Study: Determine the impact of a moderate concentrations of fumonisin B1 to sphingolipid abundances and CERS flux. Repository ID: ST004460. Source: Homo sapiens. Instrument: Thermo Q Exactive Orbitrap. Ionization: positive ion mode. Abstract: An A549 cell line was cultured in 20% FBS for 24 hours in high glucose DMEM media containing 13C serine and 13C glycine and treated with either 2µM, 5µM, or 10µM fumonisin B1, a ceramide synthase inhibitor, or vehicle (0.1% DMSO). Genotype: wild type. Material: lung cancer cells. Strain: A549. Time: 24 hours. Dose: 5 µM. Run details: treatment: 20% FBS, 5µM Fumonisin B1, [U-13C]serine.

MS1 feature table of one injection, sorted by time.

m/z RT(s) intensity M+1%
325.159 461 1.7e5 24
485.290 462 8.1e5 32
620.383 462 4.9e5 27
602.372 462 2.9e5 35
378.207 463 4.8e5 26
642.364 463 2.9e5 28
523.246 463 1.8e5 37
507.273 463 8.8e5 28
628.500 463 4.3e5 32
545.362 464 1.3e6 28
567.344 464 3.7e5 27
301.212 465 1.4e6 16
480.345 465 2.1e5 25
510.356 465 4.5e5 28
482.361 465 3.6e5 30
532.338 465 3.4e5 26
553.343 465 3.2e5 -
557.452 465 3.1e5 37
504.343 465 3.1e5 26
514.382 465 3.1e5 -
536.363 465 2.4e5 -
477.392 467 3.5e5 29
330.337 467 2.0e5 20
584.474 468 5.4e5 31
495.322 469 7.3e5 21
517.304 469 2.2e5 -
472.334 469 1.9e5 -
438.298 470 7.5e5 20
514.356 470 3.3e5 25
549.393 470 1.5e5 25
532.367 470 1.2e6 29
554.348 470 3.4e5 27
346.217 471 3.9e5 27
351.326 472 2.6e5 24
271.206 473 1.1e6 19
540.448 473 7.1e5 25
255.232 473 4.2e5 16
272.259 473 4.0e5 17
554.177 475 5.3e5 35
335.222 476 2.7e5 23
305.248 477 1.9e5 19
285.243 477 2.3e5 18
358.278 477 2.3e5 21
496.422 478 7.3e5 23
353.342 478 1.4e6 25
370.368 478 6.9e5 24
297.279 479 5.8e5 -
313.274 480 4.1e5 -
524.373 481 1.9e6 30
428.374 481 2.4e5 19
637.308 481 1.1e6 -
730.570 481 1.0e6 32
430.390 481 7.7e5 26
546.355 481 4.8e5 26
654.334 481 4.2e5 30
515.389 481 3.8e5 -
464.315 481 3.6e5 25
312.363 481 2.6e5 21
533.420 481 1.7e5 28
435.369 483 3.0e5 26
452.396 484 8.8e5 24
684.398 484 2.8e5 39
457.351 484 1.8e5 21
686.544 485 1.4e6 36
421.369 485 2.5e5 26
427.390 487 2.6e5 27
324.327 487 1.5e5 -
642.516 489 1.9e6 31
486.321 489 4.4e5 23
391.342 489 3.5e5 22
353.267 489 1.6e5 -
408.369 490 8.3e5 20
562.328 490 7.7e5 33
487.280 490 6.4e5 27
413.324 490 3.5e5 22
920.690 490 2.7e5 52
506.361 490 2.6e5 46
604.312 491 4.7e5 31
631.332 491 1.9e5 -
405.373 491 4.2e5 28
440.410 491 3.1e5 28
423.384 492 5.4e5 29
490.460 493 2.7e5 29
598.490 493 1.7e6 32
876.664 493 3.0e5 37
445.366 493 2.2e5 -
484.332 495 6.9e5 18
536.318 495 6.4e5 24
553.345 495 1.7e5 35
482.325 496 1.4e6 28
504.307 496 4.5e5 26
341.306 496 2.4e5 22
526.289 496 2.4e5 27
506.314 496 2.0e5 22
447.382 496 1.3e6 27
425.400 496 4.6e5 27
680.451 496 2.8e5 38
407.389 496 2.7e5 28
364.343 497 5.9e5 15
347.316 497 3.6e5 20
442.426 497 3.0e5 29
461.398 497 2.9e5 31
369.298 497 2.8e5 -
832.638 497 2.6e5 43
353.267 498 2.0e6 20
331.285 498 1.3e6 20
313.274 498 9.1e5 18
586.315 498 4.6e5 27
348.312 498 4.5e5 18
554.464 499 1.2e6 29
550.388 500 8.2e5 26
436.356 500 1.8e5 -
311.295 501 3.1e5 22
788.611 502 2.6e5 46
543.420 503 1.0e6 28
565.401 503 1.9e5 35
636.312 504 1.6e5 23
303.290 504 4.2e5 22
320.316 504 2.6e5 16
325.272 504 2.3e5 18
510.438 505 9.9e5 25
327.290 505 3.1e5 17
393.298 505 2.0e5 24
493.411 505 1.6e5 24
744.585 505 3.0e5 43
538.388 507 2.2e5 30
495.442 507 1.6e5 33
703.509 508 1.5e5 63
501.372 509 3.9e5 27
360.353 509 2.3e5 22
385.379 509 1.9e5 28
700.558 511 3.0e5 37
466.411 511 6.2e5 21
449.385 511 2.6e5 24
814.627 512 1.6e5 43
659.482 513 1.7e5 66
508.377 514 6.3e5 27
459.266 514 6.2e5 28
651.382 514 3.6e5 38
656.531 515 2.9e5 35
542.413 516 5.2e5 -
498.452 516 3.1e5 34
538.388 516 6.6e5 31
422.384 516 3.1e5 -
629.479 516 1.9e5 44
637.469 516 1.8e5 73
560.369 517 6.7e5 31
581.374 517 6.3e5 27
635.497 517 6.1e5 40
503.408 517 5.4e5 32
510.392 517 4.6e5 36
623.359 517 3.4e5 34
530.359 517 3.3e5 28
439.318 517 2.8e5 -
481.426 517 2.2e5 -
463.414 517 2.2e5 31
667.555 517 2.0e5 43
440.322 517 1.9e5 -
405.358 517 1.9e5 -
353.266 517 1.8e5 -
443.341 517 1.7e5 -
770.599 517 1.7e5 69
506.327 518 7.7e5 31
532.374 518 6.5e5 25
564.394 518 5.4e5 -
613.515 518 4.3e5 42
517.423 518 3.8e5 36
607.498 518 2.8e5 35
546.353 518 2.8e5 -
383.283 518 2.6e5 27
505.423 518 2.2e5 34
673.364 518 2.0e5 39
541.421 518 2.0e5 -
371.163 518 2.0e5 -
693.455 518 1.7e5 37
421.329 518 1.7e5 -
497.382 518 1.7e5 -
397.147 518 1.7e5 -
345.217 518 1.7e5 -
353.285 518 1.6e5 -
307.261 518 5.5e5 28
591.533 518 2.3e5 43
736.648 518 1.6e5 53
531.439 518 1.6e5 -
447.381 519 2.1e5 -
441.219 519 1.7e6 35
628.195 519 7.3e5 49
575.465 519 6.5e5 33
533.455 519 6.4e5 37
589.481 519 2.1e5 35
463.376 519 2.0e5 -
561.450 519 1.9e5 -
545.336 520 1.1e6 25
407.314 520 4.4e5 26
511.284 520 3.3e5 33
355.070 520 2.6e5 21
393.298 520 2.4e5 -
551.393 520 1.8e5 -
308.143 520 1.6e5 -
615.456 520 1.6e5 62
